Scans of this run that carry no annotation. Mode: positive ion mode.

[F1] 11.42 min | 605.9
606.0 24
604.4 36
557.6 21
552.6 20
519.3 28
389.2 20
376.9 22
336.9 31
266.0 81
244.9 20
228.0 19
227.0 100
201.0 91
200.0 22
198.0 19
162.0 20
130.0 38
111.0 25

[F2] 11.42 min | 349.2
349.2 100
303.3 14
289.1 17
263.2 14
186.1 20
150.1 20
130.0 24
112.4 14
91.1 23

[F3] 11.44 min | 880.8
676.3 35
537.9 30
498.9 30
472.9 43
470.9 31
469.9 55
430.9 64
404.9 48
364.9 29
362.9 73
336.9 58
301.2 31
277.0 29
266.0 54
227.0 100
217.1 29
201.0 29
159.0 38

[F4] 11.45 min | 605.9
603.4 17
602.7 16
558.3 18
488.9 13
407.3 13
339.3 12
294.9 17
285.3 13
269.0 12
267.0 12
266.0 37
227.0 41
203.0 13
201.0 100
199.9 12
198.0 48
159.0 15
130.0 26

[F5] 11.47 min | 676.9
676.6 19
673.7 18
539.0 18
472.9 37
407.0 21
405.0 30
404.9 79
401.9 20
336.9 100
271.0 32
268.9 21
267.0 22
266.0 31
227.0 69
201.0 33
196.2 20
150.1 19
91.0 18

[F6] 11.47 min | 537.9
534.6 35
333.9 34
332.1 32
313.1 30
310.3 32
295.1 34
288.9 29
282.3 34
266.0 64
254.3 33
237.1 37
227.0 35
201.0 100
199.0 40
198.0 35
159.0 61
135.0 36
130.0 97

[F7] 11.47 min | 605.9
538.3 13
538.0 12
447.3 17
371.2 13
362.9 11
357.8 14
336.9 20
295.0 12
270.9 12
268.0 12
266.0 33
254.3 13
247.1 12
227.0 73
201.0 100
135.0 14
130.0 25
91.0 15

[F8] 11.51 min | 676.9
634.9 21
609.3 23
472.9 82
469.9 27
430.9 20
407.0 38
404.9 71
402.0 37
401.9 25
362.9 20
337.9 22
336.9 100
268.9 23
266.0 32
227.0 91
202.0 22
201.0 21
150.1 26

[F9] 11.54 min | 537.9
538.3 15
535.6 14
535.3 13
513.6 18
392.2 13
378.8 14
288.9 13
269.0 15
267.0 14
266.0 24
244.0 15
222.0 19
201.0 100
198.0 23
159.0 22
133.0 14
130.0 34
123.0 14

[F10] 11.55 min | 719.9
467.3 18
447.9 22
431.0 23
430.9 21
394.9 17
362.9 35
294.9 30
268.9 22
245.0 20
243.9 17
242.9 40
237.1 18
228.0 17
227.0 100
174.9 20
164.0 17
159.0 20
130.0 19

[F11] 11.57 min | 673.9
671.6 18
671.4 16
670.7 17
670.4 16
624.9 18
472.9 16
469.9 20
401.9 17
336.9 41
279.1 16
266.0 80
233.1 18
227.0 66
201.0 100
159.0 16
150.1 21
130.0 26
121.1 21

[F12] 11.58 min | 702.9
430.9 10
362.9 27
294.9 8
228.0 4
227.0 100
159.0 6

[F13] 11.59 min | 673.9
670.6 29
604.7 32
447.9 33
404.9 31
403.0 30
373.0 28
362.9 55
354.1 35
336.9 80
266.0 83
253.1 31
244.3 31
227.0 88
201.0 100
159.0 79
150.1 38
130.0 35
123.0 28

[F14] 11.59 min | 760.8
631.9 20
598.8 16
558.9 20
536.9 18
498.9 22
488.9 16
420.9 29
404.9 21
362.9 26
352.9 32
352.9 23
261.1 17
227.0 63
216.9 19
184.1 100
163.0 17
159.0 31
137.1 16

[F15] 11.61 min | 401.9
373.2 22
365.2 29
341.2 20
340.4 23
333.1 20
311.3 27
302.1 19
283.3 21
275.2 26
273.1 19
261.0 22
232.1 34
198.0 34
190.9 20
165.1 27
150.1 26
130.7 14
130.0 100

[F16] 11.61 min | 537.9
535.4 25
479.3 22
415.0 22
298.9 21
292.2 19
284.3 22
269.1 21
266.0 37
230.9 23
227.0 48
208.1 21
201.0 100
198.9 21
198.0 40
174.6 21
162.9 26
159.0 34
130.0 86

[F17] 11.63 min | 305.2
305.2 100
303.2 36
292.1 44
288.1 31
212.2 42
206.5 5
204.7 5
91.1 38

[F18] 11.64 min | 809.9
650.9 9
540.9 13
469.9 14
404.9 10
402.0 14
401.9 17
362.9 9
336.9 16
329.2 9
271.0 11
266.0 14
237.1 10
235.1 12
227.0 29
159.0 23
150.1 100
147.0 12
135.1 15

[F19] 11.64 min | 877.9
874.7 32
777.9 38
677.8 33
608.9 35
537.9 42
472.9 42
469.9 53
430.9 65
401.9 73
336.9 34
299.2 36
269.0 38
266.0 51
255.9 32
243.9 34
228.0 55
227.0 100
135.1 34

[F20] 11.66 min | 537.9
537.6 81
536.3 69
534.6 52
296.2 53
271.0 51
266.0 70
230.9 53
229.0 53
227.0 50
224.0 47
201.0 100
199.0 59
183.1 51
167.0 49
159.0 51
157.1 52
135.0 55
130.0 86

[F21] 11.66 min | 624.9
624.6 26
623.3 24
621.4 24
437.9 25
435.9 24
354.9 42
311.1 30
304.9 24
287.0 25
227.0 100
218.9 30
216.9 40
201.0 52
159.0 43
147.0 23
145.0 24
135.0 36
91.0 25

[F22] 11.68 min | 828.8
768.6 29
727.6 36
721.6 28
567.9 26
553.4 25
420.9 39
404.9 25
362.9 35
355.9 27
354.9 41
353.9 28
336.9 30
285.0 25
271.1 27
227.0 100
219.1 30
216.9 26
159.0 40

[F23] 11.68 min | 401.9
402.3 23
402.2 31
402.2 17
400.3 17
400.2 13
369.1 28
340.4 11
285.3 23
284.3 26
277.2 19
271.2 23
268.1 30
266.0 23
259.1 39
159.0 44
150.1 23
131.0 37
130.0 100

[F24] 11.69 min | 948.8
881.3 32
863.8 27
832.8 25
825.5 29
820.8 25
816.4 25
814.8 39
812.9 36
770.9 27
676.9 26
673.9 30
605.9 25
566.9 25
475.0 26
362.9 27
271.0 48
227.0 100
194.1 25

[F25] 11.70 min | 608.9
607.3 22
606.4 23
560.9 19
545.1 16
472.9 31
404.9 53
401.9 20
336.9 100
272.0 19
271.0 47
268.9 28
266.0 100
241.1 17
227.0 55
201.0 81
174.9 32
159.0 17
130.0 17

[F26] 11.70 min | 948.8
880.8 28
878.7 21
872.7 20
838.8 28
731.9 20
676.9 21
673.9 26
558.9 19
540.9 39
512.9 22
469.9 34
430.9 19
362.9 37
336.9 23
271.0 22
243.9 21
227.0 100
159.0 20

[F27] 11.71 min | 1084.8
944.7 70
931.8 49
880.8 56
833.9 50
741.9 66
678.9 73
676.9 69
605.9 65
540.9 67
472.9 69
469.9 47
419.2 70
295.0 59
266.0 51
244.9 61
227.0 100
218.9 68
159.0 79

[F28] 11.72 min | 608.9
606.4 28
521.6 11
485.8 11
404.8 10
362.9 20
320.9 10
296.0 11
271.0 13
266.0 20
249.2 13
242.9 13
227.0 43
203.4 12
201.0 100
198.0 14
159.0 18
135.0 13
107.0 15

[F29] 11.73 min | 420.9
421.2 48
421.2 36
419.3 40
419.3 53
419.2 42
419.1 36
381.3 39
353.3 32
309.2 31
303.2 34
247.2 25
227.0 65
218.9 31
216.9 100
159.0 85
156.1 23
130.0 30
116.8 37

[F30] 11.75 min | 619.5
619.5 100
617.4 21
554.9 19
506.3 16
498.9 15
465.2 15
434.8 15
401.9 18
368.9 15
362.9 25
323.9 17
287.0 16
266.0 16
230.9 18
227.0 42
210.1 15
191.8 16
159.0 16

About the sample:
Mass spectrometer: maXis
Run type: blank
Data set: CF sinusitis samples
Tags: cystic fibrosis, sinusitis, sputum
